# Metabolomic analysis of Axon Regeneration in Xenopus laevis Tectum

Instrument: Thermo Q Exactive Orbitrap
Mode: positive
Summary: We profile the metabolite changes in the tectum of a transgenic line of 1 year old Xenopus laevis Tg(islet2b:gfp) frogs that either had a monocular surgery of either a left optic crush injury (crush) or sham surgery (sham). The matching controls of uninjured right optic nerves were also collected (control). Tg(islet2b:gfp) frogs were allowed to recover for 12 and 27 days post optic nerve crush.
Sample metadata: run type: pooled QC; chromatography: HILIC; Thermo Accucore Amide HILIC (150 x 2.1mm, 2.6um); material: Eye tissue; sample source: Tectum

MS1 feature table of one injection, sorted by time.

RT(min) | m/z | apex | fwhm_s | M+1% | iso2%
12.49 | 336.2733 | 8.9e4 | 4 | 16 | -
12.49 | 139.1226 | 8.4e4 | 4 | - | -
12.49 | 493.3120 | 8.1e4 | 3 | 34 | -
12.49 | 537.3381 | 7.7e4 | 4 | 29 | -
12.49 | 318.2912 | 7.5e4 | 4 | - | -
12.49 | 119.1179 | 7.2e4 | 4 | - | -
12.49 | 346.3094 | 7.0e4 | 4 | - | -
12.49 | 581.3641 | 7.0e4 | 4 | 40 | -
12.49 | 114.1277 | 6.9e4 | 4 | - | -
12.49 | 625.3902 | 6.4e4 | 4 | 30 | -
12.49 | 155.1441 | 6.0e4 | 4 | - | -
12.49 | 90.0917 | 5.7e4 | 3 | - | -
12.49 | 104.0788 | 5.5e4 | 13 | - | -
12.49 | 121.0161 | 5.4e4 | 3 | - | -
12.49 | 256.1746 | 5.3e4 | 4 | - | -
12.49 | 449.2859 | 5.2e4 | 3 | - | -
12.49 | 300.2008 | 5.2e4 | 4 | - | -
12.49 | 132.1017 | 5.1e4 | 4 | - | -
12.49 | 425.2859 | 5.0e4 | 5 | - | -
12.49 | 393.2080 | 4.9e4 | 4 | 27 | -
12.49 | 597.3380 | 4.8e4 | 6 | - | -
12.49 | 141.1383 | 4.8e4 | 4 | - | -
12.49 | 553.3119 | 4.6e4 | 5 | 43 | -
12.49 | 251.1845 | 4.6e4 | 4 | - | -
12.49 | 153.1383 | 4.6e4 | 4 | - | -
12.49 | 87.0920 | 4.5e4 | 3 | - | -
12.49 | 268.2110 | 4.5e4 | 4 | - | -
12.49 | 199.0007 | 4.5e4 | 4 | - | -
12.49 | 158.9637 | 4.5e4 | 4 | - | -
12.49 | 228.2680 | 4.5e4 | 5 | 19 | -
12.49 | 294.9380 | 4.4e4 | 4 | - | -
12.49 | 193.1331 | 4.3e4 | 4 | - | -
12.49 | 81.9883 | 4.2e4 | 4 | - | -
12.49 | 488.3564 | 4.2e4 | 4 | - | -
12.49 | 114.0662 | 4.2e4 | 4 | - | -
12.49 | 388.2528 | 4.2e4 | 4 | - | -
12.49 | 641.3640 | 4.1e4 | 4 | - | -
12.49 | 168.1127 | 4.1e4 | 4 | - | -
12.49 | 212.1487 | 4.0e4 | 4 | - | -
12.49 | 342.3356 | 4.0e4 | 4 | - | -
12.49 | 271.1508 | 4.0e4 | 4 | - | -
12.49 | 669.4165 | 3.9e4 | 4 | 40 | -
12.49 | 127.1228 | 3.7e4 | 3 | - | -
12.49 | 242.9248 | 3.6e4 | 5 | - | -
12.49 | 158.1535 | 3.6e4 | 5 | - | -
12.49 | 132.0030 | 3.5e4 | 4 | - | -
12.49 | 296.2939 | 3.5e4 | 4 | - | -
12.49 | 437.2342 | 3.5e4 | 4 | - | -
12.49 | 312.2886 | 3.5e4 | 5 | - | -
12.49 | 181.0280 | 3.4e4 | 6 | - | -
12.49 | 166.1070 | 3.4e4 | 4 | - | -
12.49 | 94.0654 | 3.4e4 | 5 | - | -
12.49 | 108.0808 | 3.4e4 | 7 | - | -
12.49 | 122.0964 | 3.2e4 | 4 | - | -
12.49 | 141.1019 | 3.2e4 | 5 | - | -
12.49 | 270.3146 | 3.1e4 | 4 | - | -
12.49 | 365.1562 | 3.1e4 | 4 | - | -
12.49 | 348.3251 | 3.0e4 | 7 | - | -
12.49 | 685.3906 | 3.0e4 | 5 | - | -
12.49 | 368.4240 | 3.0e4 | 4 | - | -
12.49 | 150.1273 | 2.9e4 | 4 | - | -
12.49 | 321.1300 | 2.8e4 | 4 | - | -
12.49 | 330.3145 | 2.7e4 | 6 | - | -
12.49 | 301.1611 | 2.6e4 | 4 | - | -
12.50 | 115.1229 | 2.6e4 | 3 | - | -
12.57 | 83.0608 | 1.2e5 | 3 | - | -
12.59 | 146.9799 | 7.3e4 | 4 | - | -
12.61 | 86.0968 | 4.2e5 | 5 | 5 | -
12.61 | 102.1279 | 2.2e5 | 8 | - | -
12.61 | 83.0608 | 2.1e5 | 6 | - | -
12.61 | 88.1124 | 1.3e5 | 8 | - | -
12.61 | 79.9901 | 1.3e5 | 7 | - | -
12.61 | 296.2422 | 6.1e4 | 8 | - | -
12.61 | 104.1052 | 4.1e4 | 9 | - | -
12.61 | 81.0452 | 3.6e4 | 5 | - | -
12.61 | 95.0606 | 3.2e4 | 8 | - | -
12.66 | 105.1105 | 3.5e5 | 8 | - | -
12.66 | 313.1974 | 3.4e5 | 4 | 16 | -
12.66 | 86.0968 | 3.3e5 | 3 | - | -
12.66 | 282.3146 | 3.2e5 | 4 | 21 | -
12.66 | 215.1248 | 2.9e5 | 4 | 9 | -
12.66 | 279.0924 | 2.9e5 | 7 | 17 | -
12.66 | 352.1813 | 2.9e5 | 4 | 25 | -
12.66 | 255.1558 | 2.7e5 | 4 | 11 | -
12.66 | 217.1041 | 2.5e5 | 4 | 9 | -
12.66 | 167.1538 | 2.3e5 | 4 | 9 | 11
12.66 | 203.1749 | 2.3e5 | 4 | 13 | -
12.66 | 118.1226 | 2.2e5 | 4 | 6 | -
12.66 | 146.1172 | 2.0e5 | 4 | 7 | 3
12.66 | 360.3612 | 1.9e5 | 4 | 30 | -
12.66 | 261.1301 | 1.7e5 | 4 | 9 | -
12.66 | 300.3251 | 1.7e5 | 4 | 23 | -
12.66 | 337.1453 | 1.5e5 | 4 | 21 | -
12.66 | 263.0881 | 1.4e5 | 4 | 18 | -
12.66 | 305.1560 | 1.4e5 | 4 | 10 | -
12.66 | 324.1501 | 1.3e5 | 7 | 22 | -
12.66 | 111.0917 | 1.3e5 | 4 | - | -
12.66 | 116.1070 | 1.3e5 | 4 | - | -
12.66 | 353.1442 | 1.3e5 | 4 | 25 | -
12.66 | 196.2055 | 1.2e5 | 7 | 15 | -
12.66 | 146.9799 | 1.1e5 | 4 | - | -
12.66 | 226.9508 | 1.1e5 | 4 | - | -
12.66 | 125.1072 | 1.1e5 | 4 | 7 | -
12.66 | 126.1276 | 1.0e5 | 4 | - | -
12.66 | 308.2421 | 9.8e4 | 7 | 14 | -
12.66 | 202.1796 | 9.8e4 | 4 | - | -
12.66 | 155.1441 | 9.2e4 | 4 | - | -
12.66 | 250.2005 | 9.0e4 | 7 | 12 | -
12.66 | 346.3093 | 8.8e4 | 4 | 21 | -
12.66 | 130.1588 | 8.1e4 | 7 | 8 | -
12.66 | 349.1821 | 8.0e4 | 4 | - | -
12.66 | 331.2080 | 8.0e4 | 4 | - | -
12.66 | 493.3119 | 7.9e4 | 4 | - | -
12.66 | 277.1132 | 7.6e4 | 4 | 17 | -
12.66 | 336.2733 | 7.4e4 | 7 | 15 | -
12.66 | 139.1226 | 7.2e4 | 4 | - | -
12.66 | 132.1017 | 7.0e4 | 4 | - | -
12.66 | 222.1693 | 6.8e4 | 7 | 10 | 14
12.66 | 119.1178 | 6.8e4 | 4 | - | -
12.66 | 182.1899 | 6.6e4 | 8 | - | -
12.66 | 318.2912 | 6.6e4 | 4 | 20 | 33
12.66 | 576.4087 | 6.5e4 | 4 | 42 | -
12.66 | 532.3828 | 6.4e4 | 4 | 24 | -
12.66 | 620.4348 | 6.2e4 | 4 | 32 | -
12.66 | 153.1382 | 5.8e4 | 4 | - | -
12.66 | 537.3380 | 5.7e4 | 4 | 36 | -
12.66 | 393.2081 | 5.6e4 | 4 | - | -
12.66 | 240.1798 | 5.5e4 | 8 | 11 | -
12.66 | 296.2938 | 5.3e4 | 4 | 21 | -
12.66 | 581.3641 | 5.2e4 | 4 | - | -
12.66 | 597.3380 | 5.1e4 | 4 | 36 | -
12.66 | 553.3119 | 5.0e4 | 4 | 23 | -
12.66 | 664.4608 | 4.9e4 | 4 | 31 | -
12.66 | 208.0388 | 4.9e4 | 4 | - | -
12.66 | 449.2859 | 4.9e4 | 4 | 27 | -
12.66 | 344.2267 | 4.8e4 | 4 | - | -
12.66 | 228.2679 | 4.7e4 | 4 | - | -
12.66 | 193.1331 | 4.7e4 | 4 | - | -
12.66 | 300.2007 | 4.6e4 | 7 | - | -
12.66 | 251.1845 | 4.6e4 | 4 | - | -
12.66 | 100.1123 | 4.5e4 | 3 | - | -
12.66 | 132.0030 | 4.4e4 | 4 | - | -
12.66 | 342.3355 | 4.4e4 | 4 | - | -
12.66 | 641.3639 | 4.4e4 | 4 | 35 | -
12.66 | 227.1247 | 4.3e4 | 4 | - | -
12.66 | 268.2109 | 4.1e4 | 7 | - | -
12.66 | 127.1228 | 4.0e4 | 4 | - | -
12.66 | 330.3143 | 4.0e4 | 4 | - | -
12.66 | 141.1382 | 4.0e4 | 4 | - | -
12.66 | 205.1905 | 4.0e4 | 4 | - | -
12.66 | 488.3565 | 3.9e4 | 4 | 25 | -
12.66 | 270.2783 | 3.9e4 | 4 | - | -
12.66 | 213.1091 | 3.9e4 | 6 | - | -
12.66 | 158.1535 | 3.9e4 | 4 | - | -
12.66 | 388.2528 | 3.9e4 | 4 | - | -
12.66 | 625.3901 | 3.8e4 | 4 | - | -
12.66 | 270.3146 | 3.8e4 | 4 | - | -
12.66 | 312.2886 | 3.8e4 | 4 | - | -
12.66 | 150.1274 | 3.8e4 | 4 | - | -
12.66 | 278.2317 | 3.7e4 | 7 | 17 | -
12.66 | 368.4239 | 3.6e4 | 5 | - | -
12.66 | 106.0458 | 3.6e4 | 4 | - | -
12.66 | 122.0963 | 3.5e4 | 4 | - | -
12.66 | 685.3903 | 3.5e4 | 4 | 32 | -
12.66 | 409.1821 | 3.5e4 | 4 | - | -
12.66 | 318.2781 | 3.5e4 | 4 | - | -
12.66 | 432.2790 | 3.5e4 | 4 | - | -
12.66 | 158.9636 | 3.5e4 | 4 | - | -
12.66 | 114.1277 | 3.5e4 | 8 | - | -
12.66 | 226.0114 | 3.5e4 | 5 | - | -
12.66 | 365.1560 | 3.4e4 | 4 | - | -
12.66 | 437.2342 | 3.4e4 | 4 | - | -
12.66 | 277.1040 | 3.3e4 | 5 | - | -
12.66 | 321.1300 | 3.2e4 | 6 | - | -
12.66 | 242.9247 | 3.1e4 | 4 | - | -
12.66 | 425.2858 | 3.1e4 | 5 | - | -
12.66 | 708.4872 | 3.1e4 | 4 | 52 | -
12.66 | 118.0862 | 3.1e4 | 7 | - | -
12.66 | 233.2006 | 3.1e4 | 4 | - | -
12.66 | 136.1118 | 3.0e4 | 4 | - | -
12.66 | 509.2861 | 3.0e4 | 5 | - | -
12.66 | 173.0780 | 3.0e4 | 4 | - | -
12.66 | 168.1127 | 2.9e4 | 5 | - | -
12.66 | 199.0006 | 2.9e4 | 8 | - | -
12.66 | 166.1070 | 2.9e4 | 4 | - | -
12.66 | 205.0789 | 2.9e4 | 6 | - | -
12.66 | 453.2082 | 2.9e4 | 4 | - | -
12.66 | 326.3771 | 2.9e4 | 4 | - | -
12.66 | 302.2833 | 2.9e4 | 5 | 25 | -
12.66 | 294.9381 | 2.9e4 | 5 | - | -
12.66 | 371.0911 | 2.8e4 | 4 | - | -
12.66 | 405.2597 | 2.8e4 | 5 | - | -
12.66 | 341.2651 | 2.7e4 | 7 | - | -
12.66 | 242.2835 | 2.7e4 | 4 | - | -
12.66 | 169.1695 | 2.6e4 | 5 | - | -
12.66 | 669.4163 | 2.5e4 | 5 | 59 | -
12.66 | 148.9930 | 2.5e4 | 8 | - | -
12.73 | 86.0968 | 4.7e5 | 4 | 6 | -
12.73 | 332.3301 | 4.6e5 | 4 | 24 | 3
12.73 | 273.1664 | 3.7e5 | 4 | 11 | -
